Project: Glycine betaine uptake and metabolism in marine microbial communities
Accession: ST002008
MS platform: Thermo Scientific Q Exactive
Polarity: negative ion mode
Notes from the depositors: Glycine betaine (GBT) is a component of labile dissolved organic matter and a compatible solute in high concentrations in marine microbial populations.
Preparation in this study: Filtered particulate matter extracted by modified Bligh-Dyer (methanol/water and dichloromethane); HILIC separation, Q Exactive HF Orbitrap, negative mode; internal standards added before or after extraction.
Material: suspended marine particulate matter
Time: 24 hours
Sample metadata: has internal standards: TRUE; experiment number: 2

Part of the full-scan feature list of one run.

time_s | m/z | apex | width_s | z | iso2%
1055 | 171.0667 | 5.0e5 | 13 | - | -
1055 | 162.0664 | 4.0e5 | 10 | - | -
1055 | 60.9795 | 2.9e5 | 19 | - | -
1055 | 61.0056 | 2.4e5 | 10 | - | -
1055 | 89.0133 | 1.9e5 | 6 | - | -
1055 | 112.9980 | 1.3e5 | 48 | - | -
1055 | 158.0714 | 1.1e5 | 7 | - | -
1057 | 227.8923 | 1.1e5 | 7 | - | -
1057 | 304.9203 | 9.1e4 | 21 | - | -
1058 | 105.9347 | 1.1e5 | 30 | - | -
1059 | 134.9809 | 1.0e5 | 8 | - | -
1060 | 94.9919 | 1.5e5 | 31 | - | -
1062 | 61.0174 | 5.1e5 | 6 | - | -
1062 | 88.0392 | 1.4e5 | 7 | - | -
1063 | 92.0242 | 7.7e5 | 14 | - | -
1063 | 95.0239 | 6.5e5 | 5 | - | -
1063 | 108.0192 | 5.7e5 | 7 | - | -
1063 | 150.0664 | 5.3e5 | 9 | - | -
1063 | 139.0502 | 2.0e5 | 7 | - | -
1063 | 160.0507 | 1.7e5 | 4 | - | -
1063 | 166.0614 | 1.3e5 | 8 | - | -
1063 | 162.9592 | 9.2e4 | 10 | - | -
1065 | 61.0041 | 2.3e5 | 13 | - | -
1065 | 187.0619 | 1.8e5 | 8 | - | -
1065 | 198.0779 | 1.5e5 | 9 | - | -
1065 | 146.0350 | 1.3e5 | 7 | - | -
1065 | 133.0397 | 1.2e5 | 8 | - | -
1066 | 61.0074 | 1.6e5 | 10 | - | -
1066 | 101.0233 | 1.5e5 | 42 | - | -
1067 | 205.1592 | 1.7e5 | 59 | - | -
1067 | 96.0555 | 1.6e5 | 13 | - | -
1067 | 185.0822 | 9.2e4 | 8 | - | -
1068 | 114.9351 | 1.6e5 | 94 | - | -
1070 | 262.9076 | 1.1e5 | 7 | - | -
1072 | 60.9667 | 8.4e5 | 18 | - | -
1072 | 60.8695 | 7.3e5 | 9 | - | -
1072 | 123.9009 | 1.4e5 | 26 | - | -
1073 | 265.9101 | 1.5e5 | 17 | - | -
1073 | 135.9441 | 1.4e5 | 24 | - | -
1073 | 122.9664 | 7.2e4 | 6 | - | -
1075 | 339.9042 | 1.5e5 | 34 | - | -
1076 | 88.0391 | 1.0e5 | 12 | - | -
1076 | 256.9464 | 9.1e4 | 6 | - | -
1077 | 61.0049 | 2.1e5 | 13 | - | -
1077 | 157.0112 | 1.2e5 | 9 | - | -
1078 | 253.9027 | 1.3e5 | 19 | - | -
1078 | 129.0910 | 1.1e5 | 13 | - | -
1082 | 66.0085 | 8.7e5 | 7 | - | -
1082 | 122.0347 | 8.5e5 | 3 | - | -
1082 | 134.0350 | 8.0e5 | 8 | - | -
1082 | 90.0085 | 6.1e5 | 4 | - | -
1082 | 123.0553 | 5.5e5 | 13 | - | -
1082 | 95.0239 | 5.1e5 | 4 | - | -
1082 | 93.0082 | 4.4e5 | 7 | - | -
1082 | 96.0555 | 2.3e5 | 7 | - | -
1082 | 174.0665 | 1.8e5 | 30 | - | -
1082 | 113.0345 | 1.8e5 | 9 | - | -
1082 | 201.0776 | 1.7e5 | 7 | - | -
1082 | 123.0189 | 1.4e5 | 6 | - | -
1082 | 134.9808 | 1.4e5 | 21 | - | -
1082 | 165.0185 | 1.4e5 | 69 | - | -
1082 | 150.0299 | 1.2e5 | 6 | - | -
1083 | 61.0044 | 2.5e5 | 26 | - | -
1083 | 171.1382 | 1.4e5 | 35 | - | -
1083 | 61.0095 | 1.3e5 | 9 | - | -
1083 | 101.0344 | 1.1e5 | 19 | - | -
1083 | 214.9334 | 1.0e5 | 10 | - | -
1085 | 60.9671 | 9.3e5 | 5 | - | -
1085 | 138.0186 | 1.7e5 | 5 | - | -
1085 | 63.9994 | 1.4e5 | 12 | - | -
1086 | 61.0269 | 2.8e5 | 42 | - | -
1088 | 80.0105 | 1.7e5 | 17 | - | -
1088 | 185.0825 | 1.6e5 | 15 | - | -
1091 | 82.0286 | 9.2e5 | 15 | - | -
1091 | 120.0556 | 9.2e5 | 4 | - | -
1091 | 175.0618 | 9.1e5 | 6 | - | -
1091 | 105.0446 | 8.8e5 | 5 | - | -
1091 | 130.0400 | 8.8e5 | 5 | - | -
1091 | 157.0511 | 8.3e5 | 6 | - | -
1091 | 118.0399 | 7.8e5 | 14 | - | -
1091 | 159.0667 | 7.5e5 | 6 | - | -
1091 | 150.0663 | 6.9e5 | 9 | - | -
1091 | 171.0668 | 6.8e5 | 10 | - | -
1091 | 107.0239 | 6.6e5 | 5 | - | -
1091 | 124.0505 | 6.3e5 | 5 | - | -
1091 | 147.0666 | 6.1e5 | 4 | - | -
1091 | 110.0347 | 5.9e5 | 5 | - | -
1091 | 133.0509 | 5.9e5 | 15 | - | -
1091 | 108.0191 | 5.6e5 | 5 | - | -
1091 | 162.0664 | 5.6e5 | 5 | - | -
1091 | 186.0779 | 5.3e5 | 13 | - | -
1091 | 99.0188 | 5.1e5 | 18 | - | -
1091 | 121.0396 | 5.1e5 | 4 | - | -
1091 | 111.0188 | 5.0e5 | 8 | - | -
1091 | 177.0774 | 5.0e5 | 5 | - | -
1091 | 189.0776 | 4.9e5 | 7 | - | -
1091 | 97.0395 | 4.9e5 | 7 | - | -
1091 | 138.0663 | 4.9e5 | 10 | - | -
1091 | 93.0081 | 4.9e5 | 9 | - | -
1091 | 125.0345 | 4.8e5 | 10 | - | -
1091 | 149.0458 | 4.6e5 | 5 | - | -
1091 | 137.0346 | 4.0e5 | 4 | - | -
1091 | 172.0621 | 3.9e5 | 8 | - | -
1091 | 187.0618 | 3.9e5 | 10 | - | -
1091 | 65.9972 | 3.8e5 | 12 | - | -
1091 | 76.0027 | 3.6e5 | 8 | - | -
1091 | 202.0729 | 3.6e5 | 13 | - | -
1091 | 160.0507 | 3.6e5 | 9 | - | -
1091 | 144.0557 | 3.6e5 | 8 | - | -
1091 | 166.0613 | 3.5e5 | 7 | - | -
1091 | 216.0887 | 3.4e5 | 6 | - | -
1091 | 164.0457 | 3.3e5 | 6 | - | -
1091 | 161.0823 | 3.3e5 | 9 | - | -
1091 | 76.9868 | 3.2e5 | 10 | - | -
1091 | 161.0459 | 3.2e5 | 10 | - | -
1091 | 201.0776 | 3.2e5 | 7 | - | -
1091 | 116.0243 | 3.2e5 | 5 | - | -
1091 | 84.0191 | 3.1e5 | 9 | - | -
1091 | 119.0240 | 3.0e5 | 17 | - | -
1091 | 152.0457 | 3.0e5 | 8 | - | -
1091 | 146.0713 | 2.8e5 | 11 | - | -
1091 | 173.0461 | 2.7e5 | 16 | - | -
1091 | 146.0350 | 2.7e5 | 10 | - | -
1091 | 190.0728 | 2.7e5 | 17 | - | -
1091 | 198.0780 | 2.5e5 | 19 | - | -
1091 | 138.0298 | 2.4e5 | 9 | - | -
1091 | 193.0725 | 2.4e5 | 9 | - | -
1091 | 173.0825 | 2.2e5 | 27 | - | -
1091 | 134.0713 | 2.2e5 | 14 | - | -
1091 | 164.0821 | 2.1e5 | 16 | - | -
1091 | 120.0192 | 2.1e5 | 14 | - | -
1091 | 210.0781 | 1.9e5 | 22 | - | -
1091 | 165.0774 | 1.8e5 | 11 | - | -
1091 | 139.0502 | 1.8e5 | 11 | - | -
1091 | 133.0591 | 1.5e5 | 25 | - | -
1092 | 73.0282 | 3.1e5 | 172 | - | -
1092 | 253.9026 | 1.6e5 | 21 | - | -
1092 | 88.0028 | 1.6e5 | 76 | - | -
1092 | 129.0910 | 1.5e5 | 6 | - | -
1092 | 60.9747 | 1.3e5 | 8 | - | -
1093 | 61.0273 | 2.3e5 | 6 | - | -
1094 | 60.8696 | 6.6e5 | 19 | - | -
1094 | 60.9566 | 3.4e5 | 19 | - | -
1094 | 114.9351 | 1.7e5 | 9 | - | -
1094 | 127.0501 | 1.4e5 | 8 | - | -
1094 | 225.0888 | 1.1e5 | 8 | - | -
1095 | 165.0186 | 1.2e5 | 6 | - | -
1097 | 214.9332 | 1.4e5 | 17 | - | -
1098 | 256.9108 | 1.7e5 | 12 | - | -
1100 | 101.0344 | 1.6e5 | 15 | - | -
1101 | 337.9061 | 3.6e5 | 10 | - | -
1101 | 138.0186 | 1.5e5 | 12 | - | -
1102 | 165.0186 | 1.1e5 | 6 | - | -
1102 | 162.9592 | 1.0e5 | 11 | - | -
1102 | 61.0014 | 9.2e5 | 8 | - | -
1102 | 133.0397 | 3.0e5 | 3 | - | -
1102 | 61.0038 | 2.7e5 | 27 | - | -
1102 | 119.0240 | 2.4e5 | 12 | - | -
1102 | 112.9981 | 1.6e5 | 8 | - | -
1103 | 61.0074 | 1.8e5 | 9 | - | -
1103 | 244.9034 | 1.4e5 | 21 | - | -
1104 | 60.9738 | 1.7e5 | 13 | - | -
1106 | 135.9441 | 1.4e5 | 18 | - | -
1107 | 114.9351 | 1.3e5 | 58 | - | -
1107 | 117.0187 | 1.1e5 | 9 | - | -
1108 | 133.0590 | 9.5e4 | 4 | - | -
1108 | 105.9346 | 8.9e4 | 20 | - | -
1109 | 159.0667 | 6.9e5 | 6 | - | -
1109 | 144.0557 | 2.8e5 | 10 | - | -
1109 | 200.0936 | 1.9e5 | 11 | - | -
1109 | 146.0545 | 1.5e5 | 8 | - | -
1109 | 134.9808 | 1.4e5 | 44 | - | -
1109 | 110.0430 | 1.1e5 | 11 | - | -
1109 | 127.0501 | 1.1e5 | 9 | - | -
1110 | 60.8695 | 5.7e5 | 9 | - | -
1110 | 265.9102 | 1.8e5 | 30 | - | -
1110 | 76.9687 | 1.1e5 | 7 | - | -
1110 | 122.9663 | 6.7e4 | 8 | - | -
1112 | 61.0269 | 2.8e5 | 15 | - | -
1112 | 96.0556 | 1.1e5 | 9 | - | -
1113 | 112.9981 | 1.6e5 | 26 | - | -
1113 | 61.9983 | 1.6e5 | 7 | - | -
1114 | 76.9868 | 3.0e5 | 8 | - | -
1114 | 139.0502 | 1.2e5 | 7 | - | -
1114 | 100.0029 | 1.2e5 | 17 | - | -
1115 | 61.0170 | 6.3e5 | 5 | - | -
1115 | 245.9138 | 1.0e5 | 9 | - | -
1116 | 133.0509 | 4.6e5 | 6 | - | -
1116 | 129.0911 | 1.3e5 | 11 | - | -
1116 | 165.0185 | 1.2e5 | 28 | - | -
1117 | 188.9537 | 2.1e5 | 60 | - | -
1117 | 274.9093 | 9.7e4 | 9 | - | -
1119 | 80.0105 | 1.6e5 | 52 | - | -
1119 | 117.0186 | 1.0e5 | 8 | - | -
1121 | 61.0358 | 3.3e5 | 77 | - | -
1121 | 61.0268 | 2.9e5 | 19 | - | -
1121 | 339.9045 | 1.1e5 | 20 | - | -
1122 | 90.0085 | 5.9e5 | 5 | - | -
1122 | 93.0081 | 3.6e5 | 5 | - | -
1123 | 253.9025 | 2.0e5 | 12 | - | -
1124 | 101.0232 | 1.8e5 | 24 | - | -
1125 | 256.9109 | 2.3e5 | 29 | - | -
1127 | 60.9667 | 7.4e5 | 12 | - | -
1128 | 60.8695 | 6.5e5 | 8 | - | -
1128 | 61.0093 | 1.4e5 | 8 | - | -
1129 | 129.0911 | 1.6e5 | 36 | - | -
1129 | 94.0286 | 1.5e5 | 9 | - | -
1130 | 227.8840 | 1.9e5 | 24 | - | -
1130 | 133.0396 | 1.3e5 | 9 | - | -
1132 | 123.9010 | 1.2e5 | 25 | - | -
1133 | 191.0933 | 8.6e4 | 20 | - | -
1134 | 61.0166 | 7.4e5 | 4 | - | -
1134 | 60.8695 | 6.5e5 | 11 | - | -
1135 | 213.0725 | 1.5e5 | 5 | - | -
1135 | 146.0349 | 1.3e5 | 14 | - | -
1135 | 183.0666 | 8.5e4 | 8 | - | -
1136 | 190.9743 | 9.6e4 | 6 | - | -
1139 | 135.9441 | 1.6e5 | 21 | - | -
1139 | 72.9919 | 1.1e5 | 13 | - | -
1139 | 128.0342 | 7.3e4 | 9 | - | -
1140 | 286.8888 | 1.1e5 | 6 | - | -
1142 | 61.0269 | 3.2e5 | 20 | - | -
1142 | 143.0352 | 1.4e5 | 7 | - | -
1143 | 61.9982 | 2.1e5 | 8 | - | -
1143 | 61.0044 | 1.8e5 | 11 | - | -
1143 | 60.9738 | 1.7e5 | 10 | - | -
1143 | 338.8958 | 1.4e5 | 8 | - | -
1143 | 112.9981 | 1.4e5 | 12 | - | -
1143 | 162.9591 | 9.3e4 | 8 | - | -
1144 | 203.9283 | 1.4e5 | 17 | - | -
1145 | 82.0286 | 7.9e5 | 11 | - | -
1145 | 65.9972 | 3.9e5 | 11 | - | -
1145 | 111.0552 | 3.9e5 | 9 | - | -
1145 | 140.0455 | 3.5e5 | 14 | - | -
1145 | 111.0188 | 3.1e5 | 8 | - | -
1145 | 76.9868 | 3.0e5 | 5 | - | -
1145 | 67.0289 | 2.9e5 | 6 | - | -
1145 | 104.0243 | 1.7e5 | 8 | - | -
1145 | 162.0776 | 1.5e5 | 9 | - | -
1145 | 60.9733 | 1.4e5 | 13 | - | -
1145 | 61.0078 | 1.3e5 | 16 | - | -
1145 | 84.0191 | 1.3e5 | 8 | - | -
1145 | 89.0232 | 1.1e5 | 10 | - | -
1145 | 162.0301 | 1.1e5 | 5 | - | -
1146 | 118.0399 | 9.8e5 | 5 | - | -
1146 | 159.0667 | 9.4e5 | 5 | - | -
1146 | 133.0509 | 8.0e5 | 5 | - | -
1146 | 175.0618 | 7.8e5 | 5 | - | -
1146 | 66.0085 | 7.6e5 | 7 | - | -
1146 | 150.0663 | 7.4e5 | 5 | - | -
1146 | 107.0239 | 7.1e5 | 7 | - | -
1146 | 123.0553 | 6.3e5 | 9 | - | -
1146 | 93.0082 | 6.2e5 | 4 | - | -
1146 | 95.0239 | 6.2e5 | 8 | - | -
1146 | 144.0557 | 6.0e5 | 5 | - | -
1146 | 189.0776 | 6.0e5 | 6 | - | -
1146 | 147.0666 | 5.9e5 | 5 | - | -
1146 | 121.0396 | 5.7e5 | 6 | - | -
1146 | 110.0348 | 5.3e5 | 5 | - | -
1146 | 124.0505 | 5.0e5 | 5 | - | -
1146 | 119.0240 | 5.0e5 | 7 | - | -
1146 | 202.0730 | 4.9e5 | 7 | - | -
1146 | 116.0243 | 4.9e5 | 5 | - | -
1146 | 177.0774 | 4.8e5 | 7 | - | -
1146 | 108.0191 | 4.3e5 | 7 | - | -
1146 | 198.0779 | 3.9e5 | 7 | - | -
1146 | 125.0345 | 3.9e5 | 6 | - | -
1146 | 97.0395 | 3.7e5 | 8 | - | -
1146 | 201.0776 | 3.7e5 | 5 | - | -
1146 | 173.0461 | 3.6e5 | 11 | - | -
1146 | 137.0346 | 3.6e5 | 6 | - | -
1146 | 216.0886 | 3.4e5 | 6 | - | -
1146 | 188.0571 | 3.4e5 | 4 | - | -
1146 | 149.0459 | 3.4e5 | 8 | - | -
1146 | 152.0456 | 3.3e5 | 5 | - | -
1146 | 166.0614 | 3.3e5 | 7 | - | -
1146 | 123.0188 | 3.2e5 | 4 | - | -
1146 | 138.0662 | 3.2e5 | 7 | - | -
1146 | 164.0456 | 3.0e5 | 4 | - | -
1146 | 133.0397 | 2.7e5 | 8 | - | -
1146 | 205.0726 | 2.6e5 | 5 | - | -
1146 | 213.0888 | 2.6e5 | 9 | - | -
1146 | 178.0615 | 2.5e5 | 4 | - | -
1146 | 150.0300 | 2.5e5 | 8 | - | -
1146 | 191.0567 | 2.3e5 | 11 | - | -
1146 | 120.0192 | 2.2e5 | 4 | - | -
1146 | 185.0825 | 2.2e5 | 8 | - | -
1146 | 135.0302 | 2.1e5 | 4 | - | -
1146 | 119.0603 | 2.1e5 | 6 | - | -
1146 | 164.0821 | 2.1e5 | 6 | - | -
1146 | 134.0713 | 2.0e5 | 9 | - | -
1146 | 138.0299 | 2.0e5 | 7 | - | -
1146 | 230.1045 | 1.9e5 | 6 | - | -
1146 | 200.0936 | 1.8e5 | 8 | - | -
1146 | 94.0285 | 1.8e5 | 11 | - | -
1146 | 142.0400 | 1.6e5 | 8 | - | -
1146 | 165.0773 | 1.5e5 | 5 | - | -
1146 | 110.0236 | 1.4e5 | 6 | - | -
1146 | 154.0614 | 1.2e5 | 5 | - | -
1146 | 346.8777 | 9.0e4 | 6 | - | -
1147 | 186.0779 | 6.9e5 | 5 | - | -
1147 | 187.0618 | 6.2e5 | 4 | - | -
1147 | 162.0664 | 5.9e5 | 5 | - | -
1147 | 160.0507 | 4.8e5 | 5 | - | -
1147 | 146.0349 | 4.5e5 | 5 | - | -
1147 | 161.0460 | 4.4e5 | 6 | - | -
1147 | 172.0621 | 4.0e5 | 4 | - | -
1147 | 146.0713 | 3.8e5 | 4 | - | -
1147 | 190.0728 | 3.7e5 | 9 | - | -
1147 | 89.0133 | 3.3e5 | 9 | - | -
1147 | 173.0824 | 3.2e5 | 9 | - | -
1147 | 96.0555 | 2.7e5 | 12 | - | -
1147 | 135.0553 | 2.7e5 | 10 | - | -
1147 | 139.0502 | 2.2e5 | 8 | - | -
1147 | 159.0304 | 2.1e5 | 6 | - | -
1147 | 210.0781 | 2.1e5 | 12 | - | -
1147 | 191.0932 | 2.0e5 | 15 | - | -
1147 | 113.0345 | 1.9e5 | 12 | - | -
1147 | 151.0616 | 1.8e5 | 8 | - | -
1147 | 161.0823 | 1.8e5 | 8 | - | -
1147 | 108.0555 | 1.7e5 | 9 | - | -
1147 | 147.0302 | 1.5e5 | 6 | - | -
1148 | 61.0039 | 2.4e5 | 39 | - | -
1149 | 60.9667 | 9.4e5 | 4 | - | -
1149 | 60.9826 | 6.5e5 | 6 | - | -
1149 | 133.9840 | 1.1e5 | 27 | - | -
1151 | 61.0269 | 3.3e5 | 43 | - | -
1152 | 60.9788 | 2.4e5 | 33 | - | -
1153 | 304.9206 | 1.2e5 | 20 | - | -
1153 | 123.9009 | 1.4e5 | 11 | - | -
1153 | 339.9046 | 1.4e5 | 16 | - | -
1154 | 61.0167 | 7.8e5 | 7 | - | -
1154 | 213.0726 | 1.7e5 | 9 | - | -
1154 | 256.9466 | 1.2e5 | 7 | - | -
1156 | 150.0300 | 2.1e5 | 9 | - | -
1156 | 76.0027 | 1.9e5 | 9 | - | -
1156 | 227.8882 | 1.9e5 | 6 | - | -
1156 | 171.1383 | 1.6e5 | 9 | - | -
1156 | 139.0503 | 1.0e5 | 8 | - | -
1156 | 201.0777 | 1.0e5 | 9 | - | -
1156 | 211.9173 | 1.0e5 | 8 | - | -
1156 | 199.1697 | 8.4e4 | 9 | - | -
1157 | 137.0346 | 1.9e5 | 9 | - | -
1157 | 138.0186 | 1.6e5 | 8 | - | -
1157 | 72.9918 | 1.0e5 | 7 | - | -
1158 | 133.0509 | 3.9e5 | 8 | - | -
1158 | 190.0728 | 2.0e5 | 9 | - | -
1158 | 67.0289 | 1.9e5 | 9 | - | -
1158 | 84.0191 | 1.6e5 | 7 | - | -
1158 | 146.0349 | 1.4e5 | 10 | - | -
1158 | 96.0555 | 1.2e5 | 10 | - | -
1158 | 94.0035 | 1.0e5 | 9 | - | -
1160 | 101.0344 | 1.6e5 | 17 | - | -
1160 | 123.0188 | 1.1e5 | 10 | - | -
1161 | 165.0185 | 1.4e5 | 35 | - | -
1161 | 315.8841 | 1.2e5 | 9 | - | -
1162 | 227.8856 | 2.1e5 | 61 | - | -
1162 | 60.9743 | 1.7e5 | 7 | - | -
1162 | 134.9808 | 1.0e5 | 10 | - | -
1162 | 162.9592 | 8.7e4 | 7 | - | -
1166 | 60.9667 | 8.6e5 | 9 | - | -
1167 | 127.0501 | 1.3e5 | 21 | - | -
1168 | 101.0232 | 1.6e5 | 21 | - | -
1168 | 61.0095 | 1.5e5 | 8 | - | -
1168 | 262.9074 | 9.4e4 | 10 | - | -
1169 | 253.9026 | 1.5e5 | 20 | - | -
1171 | 60.8695 | 6.7e5 | 7 | - | -
1171 | 138.0186 | 1.1e5 | 10 | - | -
1172 | 63.9994 | 1.6e5 | 14 | - | -
1172 | 339.9043 | 1.5e5 | 9 | - | -
1172 | 140.0456 | 1.2e5 | 8 | - | -
1172 | 123.9010 | 8.9e4 | 12 | - | -
1173 | 122.0348 | 5.7e5 | 16 | - | -
1173 | 184.0622 | 1.8e5 | 5 | - | -
1173 | 164.0457 | 1.4e5 | 21 | - | -
1173 | 89.0133 | 1.0e5 | 10 | - | -
1174 | 60.9739 | 1.8e5 | 8 | - | -
1174 | 166.0614 | 1.8e5 | 9 | - | -
1174 | 129.0911 | 1.5e5 | 12 | - | -
1174 | 80.0105 | 1.5e5 | 13 | - | -
1174 | 150.0300 | 1.4e5 | 7 | - | -
1174 | 201.0777 | 1.3e5 | 4 | - | -
1174 | 112.9981 | 1.2e5 | 16 | - | -
1175 | 130.0400 | 6.0e5 | 11 | - | -
1175 | 134.0349 | 5.3e5 | 9 | - | -
1175 | 60.9567 | 3.1e5 | 15 | - | -
1175 | 94.0286 | 1.7e5 | 26 | - | -
1175 | 76.9867 | 1.4e5 | 16 | - | -
1177 | 61.0171 | 8.2e5 | 8 | - | -
1177 | 61.0050 | 2.2e5 | 26 | - | -
1180 | 61.0018 | 9.4e5 | 6 | - | -
1180 | 88.0027 | 1.4e5 | 22 | - | -
1181 | 205.1593 | 1.7e5 | 52 | - | -
1182 | 61.0268 | 2.9e5 | 24 | - | -
1182 | 249.9701 | 1.5e5 | 39 | - | -
1182 | 100.0029 | 1.5e5 | 25 | - | -
1182 | 134.9809 | 1.3e5 | 8 | - | -
1182 | 205.0726 | 1.2e5 | 8 | - | -
1184 | 129.0911 | 1.6e5 | 56 | - | -
1184 | 80.9155 | 1.2e5 | 13 | - | -
